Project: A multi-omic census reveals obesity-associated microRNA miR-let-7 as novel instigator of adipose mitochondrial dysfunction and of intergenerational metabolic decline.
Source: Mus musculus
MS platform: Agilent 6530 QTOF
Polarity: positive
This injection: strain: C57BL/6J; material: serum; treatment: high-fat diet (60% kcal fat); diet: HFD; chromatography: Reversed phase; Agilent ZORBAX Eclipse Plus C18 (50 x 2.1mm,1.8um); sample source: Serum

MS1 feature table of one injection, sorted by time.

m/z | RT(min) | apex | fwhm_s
165.092 | 4.59 | 2.9e3 | 2
547.111 | 4.59 | 2.5e3 | 2
316.988 | 4.59 | 2.4e3 | 2
179.512 | 4.59 | 1.6e3 | 2
579.050 | 4.59 | 1.4e3 | 2
358.007 | 4.59 | 1.3e3 | 3
876.441 | 4.59 | 1.2e3 | 2
958.240 | 4.59 | 1.1e3 | 2
305.038 | 4.59 | 1.0e3 | 2
563.075 | 4.59 | 9.4e2 | 2
333.031 | 4.59 | 8.4e2 | 2
145.047 | 4.59 | 8.4e2 | 5
917.442 | 4.59 | 6.7e2 | 3
260.183 | 4.60 | 2.6e3 | 2
488.272 | 4.60 | 2.3e3 | 2
167.107 | 4.60 | 1.0e3 | 2
326.159 | 4.61 | 3.1e3 | 2
714.344 | 4.61 | 2.3e3 | 2
172.098 | 4.61 | 1.5e3 | 2
692.371 | 4.62 | 1.9e3 | 2
733.896 | 4.62 | 1.3e3 | 2
130.046 | 4.62 | 7.4e2 | 4
123.118 | 4.62 | 1.0e3 | 3
223.990 | 4.62 | 9.7e2 | 7
269.171 | 4.62 | 9.6e2 | 3
199.096 | 4.62 | 7.4e2 | 5
179.992 | 4.63 | 1.0e3 | 7
316.211 | 4.63 | 7.2e2 | 3
652.411 | 4.63 | 3.8e3 | 2
622.364 | 4.63 | 1.9e3 | 2
319.142 | 4.63 | 1.2e3 | 1
843.408 | 4.63 | 1.0e3 | 2
627.316 | 4.63 | 9.4e2 | 2
475.323 | 4.64 | 1.3e3 | 2
453.344 | 4.64 | 1.0e3 | 2
657.367 | 4.64 | 9.4e2 | 2
351.120 | 4.64 | 6.9e2 | 2
144.982 | 4.65 | 1.9e3 | 23
952.450 | 4.65 | 1.6e3 | 2
449.181 | 4.66 | 3.1e3 | 2
627.973 | 4.66 | 2.9e3 | 2
655.309 | 4.66 | 1.2e3 | 1
76.040 | 4.66 | 2.8e3 | 2
632.343 | 4.66 | 1.8e3 | 2
654.324 | 4.66 | 1.4e3 | 2
734.378 | 4.66 | 9.9e2 | 2
208.134 | 4.66 | 8.1e2 | 2
229.042 | 4.67 | 3.3e3 | 9
304.210 | 4.67 | 2.6e3 | 2
81.071 | 4.67 | 1.9e3 | 4
110.012 | 4.67 | 7.4e2 | 3
172.954 | 4.67 | 7.1e2 | 5
147.079 | 4.67 | 7.1e2 | 3
178.125 | 4.67 | 8.3e2 | 9
251.105 | 4.68 | 3.1e3 | 2
696.436 | 4.68 | 2.0e3 | 2
523.273 | 4.68 | 1.6e3 | 2
666.390 | 4.68 | 1.4e3 | 2
209.080 | 4.68 | 9.3e2 | 3
389.178 | 4.68 | 8.3e2 | 1
178.120 | 4.68 | 7.5e2 | 3
103.955 | 4.68 | 7.0e2 | 18
90.508 | 4.68 | 9.3e2 | 2
359.711 | 4.68 | 8.0e2 | 2
145.048 | 4.69 | 8.3e2 | 3
132.101 | 4.69 | 3.4e3 | 2
156.101 | 4.69 | 3.0e3 | 2
128.107 | 4.69 | 2.9e3 | 2
352.166 | 4.69 | 2.6e3 | 2
86.097 | 4.69 | 1.5e3 | 2
151.038 | 4.69 | 6.7e2 | 2
614.348 | 4.70 | 1.5e3 | 2
207.060 | 4.70 | 1.5e3 | 8
195.996 | 4.70 | 7.1e2 | 10
266.136 | 4.70 | 3.6e3 | 2
827.392 | 4.70 | 1.8e3 | 2
849.375 | 4.70 | 1.6e3 | 2
216.124 | 4.70 | 1.1e3 | 1
190.031 | 4.70 | 1.1e3 | 3
785.412 | 4.70 | 7.6e2 | 3
90.010 | 4.70 | 7.4e2 | 4
947.565 | 4.71 | 3.1e3 | 2
127.111 | 4.71 | 2.0e3 | 5
417.129 | 4.71 | 1.8e3 | 2
324.996 | 4.71 | 1.7e3 | 2
330.208 | 4.71 | 1.1e3 | 2
232.984 | 4.71 | 9.5e2 | 3
328.116 | 4.72 | 1.8e3 | 2
740.460 | 4.72 | 1.1e3 | 2
812.348 | 4.72 | 9.0e2 | 2
144.983 | 4.72 | 2.0e3 | 11
274.180 | 4.73 | 2.8e3 | 2
371.134 | 4.73 | 2.4e3 | 4
146.981 | 4.73 | 1.0e3 | 13
109.101 | 4.73 | 2.0e3 | 5
167.015 | 4.73 | 9.8e2 | 5
157.086 | 4.74 | 2.1e3 | 3
790.401 | 4.74 | 1.6e3 | 2
270.041 | 4.74 | 1.4e3 | 2
60.046 | 4.74 | 1.2e3 | 27
